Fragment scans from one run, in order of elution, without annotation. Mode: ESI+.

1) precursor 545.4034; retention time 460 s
m/z	Height
104.116	18
143.105	5
194.936	14
223.041	12
225.064	6
255.299	13
265.966	20
272.931	13
291.093	7
324.910	10
366.239	13
376.185	8
409.264	16
425.206	11
468.255	7
475.357	10
484.254	13
487.291	8
489.361	12
494.331	8
501.414	12
511.338	12
531.404	12
542.592	12
543.367	13
545.407	100

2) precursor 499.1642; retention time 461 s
m/z	Height
146.031	25
158.961	100
167.160	33
184.042	25
200.956	24
226.953	36
250.866	21
253.138	23
256.981	21
273.009	26
288.926	26
313.926	13
321.211	29
358.853	20
363.194	44
363.827	28
363.854	18
364.207	21
390.822	30
484.937	22
489.818	33
494.511	35
497.214	36

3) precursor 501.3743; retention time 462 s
m/z	Height
95.088	10
139.079	7
153.059	11
158.967	19
299.199	7
300.915	8
301.147	7
319.221	10
323.122	8
357.174	5
359.253	5
363.189	10
363.908	5
364.268	3
383.212	7
398.886	9
402.260	7
459.118	8
484.219	8
485.330	16
499.245	7
499.334	8
501.375	100

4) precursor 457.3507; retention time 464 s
m/z	Height
184.077	8
295.200	9
296.180	4
299.099	11
313.201	5
316.223	6
317.204	14
325.164	11
331.210	10
332.229	11
339.227	10
369.230	7
385.150	12
391.145	10
392.161	8
401.326	6
423.320	7
457.345	100

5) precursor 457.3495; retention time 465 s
m/z	Height
90.975	12
109.098	5
120.003	11
147.125	14
150.140	15
177.020	14
204.196	14
230.910	11
249.076	14
261.129	7
269.090	14
278.920	13
295.194	14
296.207	10
322.922	13
331.207	10
332.218	13
380.341	9
387.262	14
387.406	8
396.183	9
397.233	15
427.239	14
457.349	100

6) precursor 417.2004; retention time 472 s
m/z	Height
123.077	10
146.980	7
210.966	11
268.138	9
279.202	8
317.182	7
329.250	16
343.198	10
346.230	8
349.212	100
349.400	7
350.211	18
350.278	10
351.102	6
351.209	7
351.751	4
354.122	6
366.794	5
415.312	8
415.344	9

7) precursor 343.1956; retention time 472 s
m/z	Height
97.968	14
105.003	14
105.074	18
107.017	18
107.083	13
119.015	25
121.032	17
121.098	14
133.106	15
137.027	14
149.023	15
151.047	14
167.037	19
184.039	16
193.060	14
202.052	15
217.085	14
218.104	15
223.060	27
224.067	17
231.071	14
233.093	16
245.084	26
251.090	14
288.196	15
305.312	15
341.378	16
343.191	100

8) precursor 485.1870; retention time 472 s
m/z	Height
125.003	7
151.076	7
168.199	15
231.074	10
244.129	7
255.041	9
319.110	13
343.182	11
343.337	7
345.216	6
349.215	100
349.672	8
350.212	47
351.214	12
375.166	24
383.152	10
417.167	7
419.239	13
420.817	8
423.340	10
428.301	7
429.088	8
437.231	10
440.166	11
449.100	10
459.339	8
470.375	7
483.360	16

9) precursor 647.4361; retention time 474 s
m/z	Height
172.956	7
208.942	8
219.134	9
292.003	6
300.263	6
311.172	6
314.911	6
327.219	10
330.928	10
333.282	10
336.929	6
343.144	9
343.194	100
344.134	6
344.193	22
345.193	8
346.209	7
347.194	8
349.212	7
356.264	6
361.206	12
372.834	7
409.166	8
474.884	9
479.405	9
491.269	9
629.099	7
645.445	8

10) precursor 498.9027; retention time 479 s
m/z	Height
158.966	24
159.968	16
173.083	16
213.049	15
221.115	12
226.951	100
227.203	13
228.179	7
255.983	17
286.105	12
294.939	30
326.220	12
362.932	11
364.180	13
380.193	15
410.334	11
440.023	7
442.708	5
445.766	8
459.296	21
496.309	10
496.384	8
497.245	12
497.321	22

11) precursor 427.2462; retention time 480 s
m/z	Height
107.970	16
113.092	15
127.105	12
128.117	10
158.929	11
158.967	17
167.111	16
189.017	14
195.928	13
197.125	11
230.907	11
279.155	13
297.022	13
301.138	10
303.145	9
311.304	14
315.072	8
319.141	6
322.334	5
369.202	7
425.286	100

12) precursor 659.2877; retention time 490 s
m/z	Height
123.942	8
162.061	14
176.941	12
200.950	7
208.947	9
226.952	13
238.137	7
268.956	6
269.267	6
273.183	6
313.197	10
335.247	7
341.176	11
345.213	11
352.226	11
379.915	10
444.834	4
456.864	6
467.182	8
517.430	10
545.112	9
554.472	4
561.378	10
609.812	4
639.369	11
656.475	6
657.429	7
659.284	100

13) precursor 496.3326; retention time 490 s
m/z	Height
104.103	20
123.044	18
129.989	13
158.966	31
174.948	14
208.143	11
224.929	19
226.952	100
283.335	12
290.939	17
292.908	13
307.242	21
336.940	11
340.900	11
363.233	21
363.262	9
363.919	11
368.176	10
414.866	17
417.924	16
429.740	9
431.202	13
433.262	13
455.190	18
476.264	12
482.739	7
494.277	14
496.329	84

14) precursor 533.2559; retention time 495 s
m/z	Height
194.939	10
209.082	6
214.912	5
226.951	6
229.079	7
252.126	5
253.157	5
262.923	11
296.985	7
330.917	6
358.329	5
460.914	5
471.280	7
472.458	8
472.678	7
473.300	11
486.195	5
490.228	5
500.228	7
501.236	6
505.260	13
514.257	7
515.247	77
515.298	7
516.252	36
517.240	9
531.252	5
533.255	100

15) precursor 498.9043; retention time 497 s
m/z	Height
158.960	15
159.000	11
226.952	100
292.918	11
294.930	10
301.219	5
315.158	11
326.868	5
362.932	11
363.114	12
415.191	10
421.917	9
425.386	6
429.220	9
430.892	8
431.165	21
431.355	13
434.216	11
451.131	11
456.252	10
467.819	11
497.255	15
497.326	12

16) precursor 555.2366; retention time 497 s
m/z	Height
173.074	12
182.090	11
184.069	8
285.930	12
298.772	5
299.199	6
301.212	100
301.333	9
302.219	11
304.805	5
313.204	14
319.213	10
336.925	9
403.174	11
405.155	12
409.839	9
421.140	7
424.115	7
461.226	8
526.227	10
535.213	10
536.218	6
537.228	21
538.225	9
544.991	8
553.236	7
553.357	13
555.244	12

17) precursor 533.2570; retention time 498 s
m/z	Height
104.105	10
120.077	9
129.985	7
184.071	8
303.281	11
305.176	7
375.802	7
400.915	12
454.514	8
467.534	9
477.219	7
486.247	12
487.323	7
488.250	10
489.166	7
490.236	17
491.982	7
502.223	7
505.233	15
506.277	8
513.229	16
514.234	8
515.245	68
516.239	37
516.280	16
531.243	31
531.498	8
533.250	100

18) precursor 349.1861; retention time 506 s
m/z	Height
135.010	29
149.023	14
157.096	13
222.945	13
247.126	13
256.272	9
347.234	17
349.184	100

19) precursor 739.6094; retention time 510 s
m/z	Height
158.968	7
172.969	8
226.954	6
243.934	13
244.929	7
262.924	6
264.928	9
265.962	6
355.682	8
381.296	100
381.841	7
382.098	7
382.226	6
382.307	32
382.914	8
383.250	7
383.302	13
385.251	11
398.899	9
430.363	6
488.916	7
503.398	6
570.862	7
602.872	7
604.868	5
681.496	6
736.545	8
737.404	6

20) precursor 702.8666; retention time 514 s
m/z	Height
158.958	10
174.946	24
176.971	17
208.888	23
226.953	100
228.950	14
264.933	15
288.921	20
294.938	30
295.152	19
301.217	13
357.160	10
362.932	37
363.928	13
364.194	9
368.880	16
379.924	15
391.966	9
430.917	25
431.853	10
468.868	12
498.901	22
502.209	10
511.312	14
544.877	19
672.428	21
685.756	12
700.479	18

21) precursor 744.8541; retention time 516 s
m/z	Height
133.080	16
158.962	16
184.071	17
199.000	16
200.955	39
226.946	29
237.115	18
312.999	22
314.897	18
336.929	73
385.234	100
385.392	17
386.242	31
398.897	15
404.916	20
408.357	14
409.331	13
446.897	16
447.903	18
472.898	15
473.899	14
474.944	14
514.902	15
518.952	14
540.895	15
564.839	14
702.878	17
741.419	21

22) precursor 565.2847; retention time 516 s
m/z	Height
107.966	11
158.962	26
173.076	9
184.074	12
200.953	10
210.085	10
226.951	73
227.773	8
259.154	9
266.183	8
292.935	8
296.941	10
322.196	8
327.227	12
339.175	9
344.149	10
350.167	12
398.889	11
417.932	8
444.296	7
511.575	7
516.235	9
527.337	8
534.253	13
536.225	9
563.271	10
563.359	8
565.277	100

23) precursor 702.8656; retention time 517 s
m/z	Height
90.975	18
172.100	13
184.066	12
200.961	21
226.950	100
227.203	9
227.951	11
242.933	15
292.928	12
294.941	12
296.900	14
315.225	14
362.926	33
363.925	11
369.915	16
385.224	11
396.841	11
430.916	13
498.915	12
548.406	11
550.860	14
564.357	12
566.889	13
571.433	17
573.861	18
634.817	10
649.284	10
700.496	12

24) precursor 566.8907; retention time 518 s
m/z	Height
158.964	29
173.076	8
174.164	5
176.970	13
200.959	9
202.953	8
217.109	8
226.951	100
227.969	10
228.961	9
230.778	5
245.945	9
249.897	7
285.066	12
292.908	10
385.225	10
429.270	9
435.170	9
487.254	10
515.287	9
522.341	9
546.237	9
563.242	10
564.471	7
565.280	27
565.377	7

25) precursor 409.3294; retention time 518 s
m/z	Height
135.009	95
158.186	85
167.034	82
186.219	100
304.086	43
331.215	73
371.168	47
407.233	63

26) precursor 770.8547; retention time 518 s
m/z	Height
150.102	13
158.965	13
200.949	15
226.952	71
243.939	10
294.941	23
336.925	11
362.927	19
363.927	10
381.297	14
382.301	11
382.943	10
384.202	14
385.235	100
386.243	33
394.874	11
409.279	12
409.338	13
410.459	24
410.473	19
411.477	10
420.888	13
430.930	12
498.885	12
566.904	10
567.885	11
650.864	12
722.819	13

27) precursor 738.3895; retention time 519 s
m/z	Height
115.075	10
158.960	7
184.077	9
226.952	31
234.908	8
244.979	8
288.930	7
294.928	10
327.916	8
373.165	12
378.295	11
379.903	10
381.299	10
396.877	8
398.902	8
401.211	10
409.022	8
462.326	9
472.912	10
499.677	10
508.865	9
549.260	9
599.837	9
635.470	10
654.835	8
680.505	7
736.432	8
738.392	100

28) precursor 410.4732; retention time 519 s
m/z	Height
158.193	5
214.251	4
215.254	4
227.200	4
280.865	4
298.277	4
343.124	3
408.410	2
410.473	100

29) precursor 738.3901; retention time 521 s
m/z	Height
200.947	17
206.109	12
226.951	16
298.256	20
327.912	15
330.910	14
354.238	22
369.896	14
385.247	12
396.912	12
397.940	12
398.897	22
400.991	19
402.215	17
430.921	14
432.918	12
473.310	13
493.273	16
548.271	12
574.825	16
604.212	14
605.235	14
640.828	13
681.517	12
708.801	14
735.530	12
736.367	13
738.383	100

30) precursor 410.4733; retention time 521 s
m/z	Height
106.047	8
133.101	5
159.118	9
162.939	10
213.046	8
220.057	6
221.178	5
235.133	5
242.282	5
281.228	7
343.119	3
350.145	6
351.192	7
371.156	4
404.329	6
407.794	4
410.471	100

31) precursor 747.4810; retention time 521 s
m/z	Height
125.942	12
134.997	9
158.960	12
200.959	21
201.964	13
226.956	10
227.953	8
268.947	11
294.938	9
336.927	29
337.936	11
352.177	13
362.917	12
385.233	100
386.239	23
386.315	8
404.914	9
472.894	9
518.862	9
547.051	9
575.751	10
614.445	9
660.791	10
679.440	16
687.374	10
705.166	9
744.582	9
745.473	10

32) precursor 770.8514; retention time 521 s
m/z	Height
158.965	25
174.937	9
184.072	28
185.088	12
226.952	100
294.946	9
352.891	9
362.920	27
362.970	11
385.225	11
404.382	13
409.291	12
410.455	13
413.287	10
429.195	10
430.850	11
430.908	12
431.921	15
449.974	14
495.140	17
498.898	9
499.899	11
540.794	12
587.862	11
620.760	13
635.399	11
672.837	9
692.837	9

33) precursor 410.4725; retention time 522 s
m/z	Height
137.132	18
159.193	11
162.936	14
172.989	12
181.048	10
186.240	12
237.108	12
239.089	9
275.120	8
321.306	5
374.286	15
389.158	4
408.742	4
410.467	100

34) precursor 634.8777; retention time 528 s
m/z	Height
66.987	10
158.967	40
184.075	6
209.074	13
226.952	100
230.923	8
242.875	8
243.943	11
293.911	8
294.937	9
297.999	12
319.118	16
336.243	11
362.925	6
399.157	11
430.909	9
446.860	8
477.446	8
478.229	12
487.246	11
489.383	12
497.344	12
503.872	9
510.852	10
566.815	10
589.380	7
598.895	11
632.366	12

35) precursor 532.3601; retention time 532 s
m/z	Height
105.111	17
107.964	17
158.973	21
200.955	15
226.950	15
243.940	20
262.923	18
281.941	15
327.935	14
328.840	13
328.923	15
329.248	19
330.897	13
336.926	18
350.220	11
350.869	11
370.269	9
393.867	16
423.309	16
430.916	15
461.296	17
478.866	11
494.296	24
525.293	16
529.375	13
529.631	19
530.439	15
532.362	100

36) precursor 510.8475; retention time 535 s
m/z	Height
133.087	13
174.935	9
200.953	6
202.956	16
226.954	8
239.910	12
241.092	9
243.940	11
261.892	10
265.979	11
268.125	12
279.197	13
291.181	6
308.895	10
321.943	6
331.179	10
340.056	9
372.151	8
390.894	10
447.210	12
459.912	11
462.866	10
473.398	7
503.850	10
508.394	9
509.216	13
509.259	15
510.847	100

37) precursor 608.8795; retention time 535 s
m/z	Height
135.000	19
158.965	12
165.050	14
167.065	19
200.954	100
201.947	18
223.088	18
226.952	29
268.931	14
295.123	18
310.944	10
336.928	35
352.903	14
353.906	10
367.325	11
372.888	13
378.911	19
404.907	14
477.312	14
513.284	8
519.244	11
537.256	14
546.396	9
567.355	10
605.412	10
605.491	17
606.387	15
607.289	54

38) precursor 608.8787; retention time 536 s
m/z	Height
134.999	17
158.966	29
173.081	20
200.954	100
201.950	14
202.958	13
226.952	24
228.958	14
232.929	15
235.139	15
236.129	12
267.206	13
268.956	18
269.949	12
293.170	16
310.929	13
336.926	50
337.093	15
378.910	15
391.905	13
403.158	11
508.380	11
511.805	14
547.273	18
548.267	17
553.381	12
579.295	17
607.290	89

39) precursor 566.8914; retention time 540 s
m/z	Height
158.966	33
195.122	14
226.876	10
226.953	100
226.987	13
227.963	23
228.961	11
229.196	5
230.234	5
238.733	5
288.903	12
293.887	12
294.942	7
312.930	12
353.149	9
362.925	10
375.243	6
430.905	7
452.807	7
454.155	8
469.767	12
523.669	6
564.395	9
565.247	5
565.356	9

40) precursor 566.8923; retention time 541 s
m/z	Height
104.109	10
118.930	9
155.109	5
158.964	41
169.111	6
176.972	7
209.122	10
213.165	6
226.952	100
228.949	9
229.000	4
230.922	6
233.111	10
291.910	8
294.165	8
295.344	4
362.905	6
366.889	4
367.243	8
382.688	4
430.915	5
501.180	4
537.355	4
543.323	5
564.535	6

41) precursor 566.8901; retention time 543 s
m/z	Height
107.960	5
120.005	6
121.100	6
158.965	48
197.125	7
199.140	8
226.951	100
227.950	8
228.957	11
230.922	8
271.121	8
282.193	6
291.907	5
294.854	6
294.933	8
297.221	8
298.912	7
314.204	7
319.209	6
362.924	7
365.190	5
532.352	7
546.444	8
565.287	7
565.349	5

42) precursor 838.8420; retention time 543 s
m/z	Height
158.968	16
184.106	16
200.964	22
226.953	30
311.044	11
336.931	11
352.901	13
353.889	13
353.930	12
362.927	57
363.933	15
369.340	12
392.278	16
404.929	13
430.909	100
446.892	13
498.902	30
498.941	11
566.878	13
582.862	12
621.175	13
625.155	10
625.867	12
634.881	12
767.513	11
835.568	15
836.572	13
836.615	16

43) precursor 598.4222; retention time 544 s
m/z	Height
120.964	10
136.116	8
145.995	22
158.957	9
176.995	15
190.929	11
195.004	9
200.962	9
203.065	8
226.953	24
265.964	8
283.260	8
288.019	11
338.951	8
359.213	8
399.994	8
430.897	9
475.397	8
512.285	8
514.792	8
531.397	8
537.366	13
555.373	100
555.459	8
556.383	38
557.386	15
563.348	8
598.415	33

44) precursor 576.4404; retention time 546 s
m/z	Height
98.984	16
142.020	14
155.008	29
174.955	15
192.037	15
198.051	15
219.066	19
224.120	15
226.953	14
236.906	14
239.967	15
242.945	16
288.905	17
311.929	15
329.281	17
336.920	16
358.727	14
404.423	100
404.492	17
404.688	24
405.423	23
422.433	39
423.438	36
475.367	15
502.390	34
558.422	55
559.428	23
576.441	35

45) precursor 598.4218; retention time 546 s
m/z	Height
145.992	12
158.963	5
176.991	32
195.000	12
199.145	5
200.949	12
202.020	5
202.994	6
226.949	5
235.132	5
243.935	6
305.186	6
337.936	5
340.355	4
451.281	7
521.333	5
537.369	4
537.437	5
538.340	5
538.376	5
539.376	7
540.394	5
555.376	100
556.381	30
557.386	6
558.397	8
559.393	5
598.418	37

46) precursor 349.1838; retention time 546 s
m/z	Height
225.119	6
289.169	15
349.186	100

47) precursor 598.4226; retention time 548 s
m/z	Height
145.999	11
158.965	8
176.990	18
200.953	12
213.136	10
226.954	14
239.160	8
271.140	6
289.166	8
295.939	6
299.197	9
329.235	6
362.923	9
393.292	7
465.187	9
475.402	6
488.395	6
517.383	8
537.357	13
538.364	9
539.391	8
555.379	100
556.380	41
557.384	22
558.384	9
580.420	9
596.369	7
598.416	9

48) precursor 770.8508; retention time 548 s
m/z	Height
184.074	16
193.117	14
221.142	17
226.950	100
239.936	13
242.914	19
292.192	13
294.947	13
296.991	18
300.904	10
308.893	17
336.922	13
352.908	11
362.867	17
362.924	65
385.149	16
430.915	45
431.928	15
498.913	19
501.193	16
511.916	11
566.902	18
603.863	10
701.595	11
702.787	12
727.121	11
755.585	12
768.451	12

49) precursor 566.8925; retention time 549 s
m/z	Height
108.096	13
111.078	10
133.101	20
152.117	17
157.099	13
158.964	40
159.113	11
159.968	12
171.118	11
173.128	14
183.036	11
195.114	14
202.140	15
209.143	11
210.140	14
217.157	16
219.176	12
226.951	100
235.136	15
238.908	11
276.188	11
283.284	12
294.940	17
311.312	11
327.328	12
532.877	12
536.252	12
563.388	11

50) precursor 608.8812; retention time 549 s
m/z	Height
129.992	17
135.011	14
158.967	29
200.952	100
201.959	11
202.961	10
203.012	11
226.955	29
249.151	9
250.111	12
265.962	13
268.963	12
269.218	14
269.972	9
270.106	12
273.144	15
288.923	12
304.186	13
336.921	17
337.005	11
337.930	12
356.155	10
371.290	8
372.146	9
378.914	9
474.879	11
487.416	8
547.446	9

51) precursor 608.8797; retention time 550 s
m/z	Height
158.965	11
172.120	13
189.055	8
200.954	100
201.955	9
202.965	10
226.951	11
242.928	10
268.940	12
269.065	10
270.091	10
270.992	8
275.158	12
284.137	12
305.178	8
320.197	7
336.932	24
342.299	11
343.136	14
352.889	8
378.920	21
385.171	8
393.291	9
405.918	8
484.904	9
543.377	9
605.417	11
606.501	10

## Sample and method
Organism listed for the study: Scleractinia
Mass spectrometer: maXis
Study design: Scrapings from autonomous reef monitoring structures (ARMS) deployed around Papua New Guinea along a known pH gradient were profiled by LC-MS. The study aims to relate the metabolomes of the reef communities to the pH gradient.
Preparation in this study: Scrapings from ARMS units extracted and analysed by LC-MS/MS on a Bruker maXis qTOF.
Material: ARMS unit scrapings
Setting: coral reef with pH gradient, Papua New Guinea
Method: maXis qTOF LC-MS
Project: Papua New Guinea pH gradient ARMS
Repository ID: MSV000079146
